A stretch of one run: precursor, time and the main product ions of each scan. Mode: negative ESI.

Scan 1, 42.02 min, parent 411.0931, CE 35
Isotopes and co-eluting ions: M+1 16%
118.957: 5%
163.035: 2%
175.102: 1%
186.928: 1%
206.828: 2%
294.359: 3%
305.126: 1%
309.256: 3%
339.352: 1%
351.353: 1%
367.234: 100%
383.371: 2%
393.396: 9%

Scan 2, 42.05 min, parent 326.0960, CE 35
98.977: 3%
99.881: 2%
101.045: 18%
101.958: 7%
112.984: 10%
113.979: 3%
118.982: 65%
119.999: 56%
126.054: 1%
128.868: 2%
142.968: 2%
144.025: 2%
159.044: 8%
160.950: 62%
162.017: 34%
163.004: 82%
164.065: 100%
187.136: 2%

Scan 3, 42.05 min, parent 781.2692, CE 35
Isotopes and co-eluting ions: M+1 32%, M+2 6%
325.204: 100%
447.232: 2%
505.054: 1%
531.124: 2%
533.295: 1%
577.221: 1%
601.234: 2%
604.423: 2%
605.410: 3%
619.010: 3%
658.515: 1%
675.329: 1%
693.439: 3%
695.412: 3%
701.525: 1%
703.557: 1%
719.402: 1%
737.346: 59%
743.654: 1%
744.492: 1%
762.239: 1%
763.497: 2%

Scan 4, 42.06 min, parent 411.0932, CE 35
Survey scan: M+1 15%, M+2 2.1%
241.078: 9%
291.146: 1%
335.367: 2%
349.254: 6%
367.216: 100%
379.226: 1%
392.329: 3%
396.405: 3%

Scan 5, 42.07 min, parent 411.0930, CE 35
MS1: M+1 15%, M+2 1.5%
186.975: 5%
203.183: 2%
241.007: 5%
302.903: 4%
325.050: 6%
331.356: 6%
348.898: 2%
367.230: 100%

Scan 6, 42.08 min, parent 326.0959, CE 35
96.899: 1%
98.081: 1%
98.979: 2%
100.963: 8%
102.024: 3%
112.902: 10%
113.995: 4%
118.961: 56%
120.043: 24%
129.056: 2%
143.002: 3%
158.971: 7%
160.034: 2%
160.977: 47%
161.986: 16%
162.965: 100%
163.965: 59%

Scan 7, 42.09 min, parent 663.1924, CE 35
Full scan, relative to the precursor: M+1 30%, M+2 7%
191.158: 14%
307.215: 6%
325.033: 12%
337.199: 83%
344.328: 6%
421.301: 12%
469.282: 13%
487.337: 100%
531.319: 5%
551.493: 11%
576.978: 5%
585.351: 4%
591.343: 5%
600.961: 7%
603.511: 11%
617.048: 6%
619.246: 24%
619.850: 5%
621.305: 7%
631.217: 4%
633.267: 25%
645.279: 69%

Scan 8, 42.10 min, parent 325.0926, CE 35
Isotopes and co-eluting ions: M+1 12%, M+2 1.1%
96.993: 1%
99.050: 1%
100.926: 16%
101.987: 3%
113.025: 12%
114.021: 4%
119.021: 52%
120.049: 28%
125.002: 2%
128.948: 1%
143.003: 3%
158.950: 10%
160.938: 63%
161.961: 15%
162.997: 100%
164.047: 59%

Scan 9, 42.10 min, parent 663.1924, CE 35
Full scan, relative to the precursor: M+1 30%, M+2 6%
337.135: 6%
355.055: 10%
384.894: 14%
426.757: 11%
455.287: 14%
466.180: 5%
487.497: 100%
518.425: 8%
547.557: 16%
627.447: 4%
645.462: 10%

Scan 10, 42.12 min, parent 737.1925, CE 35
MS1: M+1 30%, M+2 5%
325.007: 17%
327.976: 15%
340.387: 21%
371.083: 18%
434.387: 13%
470.394: 35%
501.230: 14%
532.258: 15%
562.315: 52%
593.340: 18%
601.844: 13%
604.035: 17%
627.397: 14%
645.611: 64%
646.657: 18%
652.326: 13%
663.686: 47%
676.516: 13%
694.433: 100%
702.405: 20%
719.227: 78%
720.315: 59%

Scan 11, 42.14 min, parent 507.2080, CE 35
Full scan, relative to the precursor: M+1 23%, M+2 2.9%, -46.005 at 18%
283.041: 1%
315.345: 2%
325.096: 1%
345.383: 1%
447.371: 2%
461.311: 100%
489.326: 9%

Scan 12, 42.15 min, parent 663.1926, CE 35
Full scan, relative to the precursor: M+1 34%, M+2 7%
193.032: 6%
235.011: 4%
307.177: 21%
324.863: 10%
355.336: 5%
426.315: 7%
427.211: 6%
433.456: 12%
449.306: 9%
457.217: 11%
487.439: 100%
517.155: 3%
519.402: 5%
531.622: 2%
585.259: 17%
598.912: 2%
601.363: 11%
603.438: 12%
617.114: 9%
619.420: 33%
631.556: 9%
645.426: 100%

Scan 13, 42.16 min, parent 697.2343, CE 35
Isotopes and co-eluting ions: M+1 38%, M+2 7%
336.956: 13%
373.379: 7%
385.282: 5%
391.207: 11%
403.160: 7%
499.355: 6%
509.308: 9%
510.363: 19%
521.364: 13%
533.274: 3%
535.426: 28%
538.991: 5%
577.513: 6%
591.598: 4%
605.293: 11%
637.633: 6%
652.336: 5%
657.969: 11%
660.869: 17%
667.571: 30%
678.559: 100%
679.593: 59%

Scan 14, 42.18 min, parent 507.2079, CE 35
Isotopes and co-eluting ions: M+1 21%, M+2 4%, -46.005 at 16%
461.244: 100%
489.379: 5%

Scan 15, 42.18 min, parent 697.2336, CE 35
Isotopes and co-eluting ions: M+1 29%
339.245: 8%
354.974: 6%
403.288: 5%
461.395: 5%
509.216: 10%
510.599: 3%
517.297: 4%
521.258: 9%
534.207: 7%
535.206: 8%
580.454: 3%
600.921: 3%
604.474: 3%
608.220: 4%
617.377: 5%
635.570: 3%
641.817: 3%
660.485: 4%
667.314: 14%
672.893: 6%
678.426: 100%
679.536: 28%

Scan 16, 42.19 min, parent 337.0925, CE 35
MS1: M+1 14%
163.087: 5%
191.028: 100%

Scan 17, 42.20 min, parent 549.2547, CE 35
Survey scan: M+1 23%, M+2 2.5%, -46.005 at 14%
160.960: 5%
232.906: 3%
243.076: 4%
326.989: 4%
347.391: 4%
383.178: 3%
387.127: 7%
390.383: 8%
417.387: 13%
429.138: 3%
445.450: 4%
461.174: 8%
475.316: 3%
487.205: 16%
489.385: 40%
503.317: 100%
505.330: 7%
507.235: 5%
518.754: 3%
519.747: 6%
521.056: 3%
531.275: 62%

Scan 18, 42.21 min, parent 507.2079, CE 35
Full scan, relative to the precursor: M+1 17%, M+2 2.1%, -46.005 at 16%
309.093: 2%
453.232: 1%
461.264: 100%
489.332: 6%

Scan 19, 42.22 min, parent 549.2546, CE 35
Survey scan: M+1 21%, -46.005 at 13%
175.079: 5%
203.044: 1%
311.024: 3%
339.135: 3%
341.076: 1%
347.231: 2%
372.869: 2%
417.375: 3%
427.292: 2%
429.271: 1%
445.547: 1%
461.325: 2%
489.380: 4%
501.463: 1%
503.293: 100%
505.256: 7%
507.116: 3%
519.316: 3%
531.304: 14%

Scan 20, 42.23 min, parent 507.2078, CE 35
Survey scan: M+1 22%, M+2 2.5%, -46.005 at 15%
347.304: 5%
455.175: 1%
463.272: 100%
465.331: 2%
472.687: 1%
473.366: 1%
490.555: 2%
491.351: 5%

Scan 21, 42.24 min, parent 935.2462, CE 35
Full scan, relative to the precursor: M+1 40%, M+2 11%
285.203: 6%
439.354: 4%
521.242: 4%
530.947: 4%
541.255: 6%
562.363: 4%
563.188: 11%
604.317: 6%
608.323: 12%
609.247: 100%
610.795: 5%
630.435: 4%
640.469: 5%
686.281: 6%
754.890: 12%
755.491: 5%
794.251: 5%
803.717: 4%
814.528: 5%
890.499: 18%
891.305: 13%
916.572: 8%

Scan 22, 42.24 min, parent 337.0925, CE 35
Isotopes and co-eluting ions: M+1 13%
162.974: 5%
173.076: 1%
191.010: 100%

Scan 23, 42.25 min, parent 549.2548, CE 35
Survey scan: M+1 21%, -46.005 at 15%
172.834: 1%
174.947: 2%
203.145: 1%
311.107: 3%
312.904: 1%
333.019: 1%
372.978: 1%
387.115: 2%
403.322: 4%
424.090: 1%
427.399: 2%
431.370: 3%
444.976: 2%
452.989: 2%
461.298: 1%
487.356: 2%
501.218: 1%
503.273: 100%
505.357: 6%
507.280: 2%
531.294: 7%

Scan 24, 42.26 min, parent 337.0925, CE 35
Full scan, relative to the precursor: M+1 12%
163.016: 5%
191.034: 100%

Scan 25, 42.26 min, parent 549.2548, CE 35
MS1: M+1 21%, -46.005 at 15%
191.101: 12%
197.061: 24%
299.155: 25%
345.383: 14%
362.396: 20%
372.288: 15%
416.368: 20%
417.368: 12%
418.248: 44%
428.477: 21%
435.301: 15%
489.083: 16%
490.191: 21%
491.102: 20%
504.377: 78%
506.461: 22%
508.231: 78%
514.381: 20%
521.371: 42%
531.699: 100%
532.561: 49%
533.264: 26%

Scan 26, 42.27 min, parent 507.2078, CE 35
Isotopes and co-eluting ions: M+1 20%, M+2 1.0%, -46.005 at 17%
347.235: 2%
461.267: 2%
463.272: 100%
490.544: 1%
491.657: 1%

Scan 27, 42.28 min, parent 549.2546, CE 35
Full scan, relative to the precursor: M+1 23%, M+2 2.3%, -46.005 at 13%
175.209: 14%
225.247: 36%
354.419: 23%
360.114: 16%
374.322: 37%
387.376: 75%
388.446: 19%
389.176: 21%
397.272: 56%
417.144: 14%
418.422: 36%
419.332: 36%
432.451: 21%
446.393: 76%
489.462: 12%
490.289: 100%
491.418: 22%
506.382: 23%
508.248: 11%
531.473: 15%
532.423: 58%
533.376: 57%

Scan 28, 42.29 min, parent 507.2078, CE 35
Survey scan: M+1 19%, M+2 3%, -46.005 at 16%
347.305: 7%
375.241: 2%
377.323: 2%
449.347: 2%
455.259: 1%
461.243: 2%
463.342: 100%
472.652: 1%
473.321: 1%
490.531: 3%
491.385: 8%

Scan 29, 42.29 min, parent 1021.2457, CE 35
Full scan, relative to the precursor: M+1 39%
331.341: 1%
556.402: 2%
664.369: 1%
689.588: 2%
701.674: 2%
819.647: 1%
825.578: 1%
844.443: 100%
845.463: 25%
858.649: 1%
903.609: 1%
935.499: 3%
973.363: 2%
977.247: 2%
989.413: 2%
1002.465: 6%
1003.491: 13%

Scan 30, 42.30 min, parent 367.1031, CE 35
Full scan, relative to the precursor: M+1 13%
117.013: 3%
118.978: 100%
161.189: 1%
163.025: 10%
173.038: 1%
187.008: 2%
191.020: 56%
193.156: 3%
202.974: 2%
235.185: 3%
307.097: 10%
321.181: 5%
349.184: 2%

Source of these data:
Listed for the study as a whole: Petroselinum crispum, blank sample
Acquired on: LTQ-FT (Thermo Fisher Scientific)
This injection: organism: Petroselinum crispum; tissue: shoot; cultivar: Paramount
Dataset: LC-MS analysis of parsley
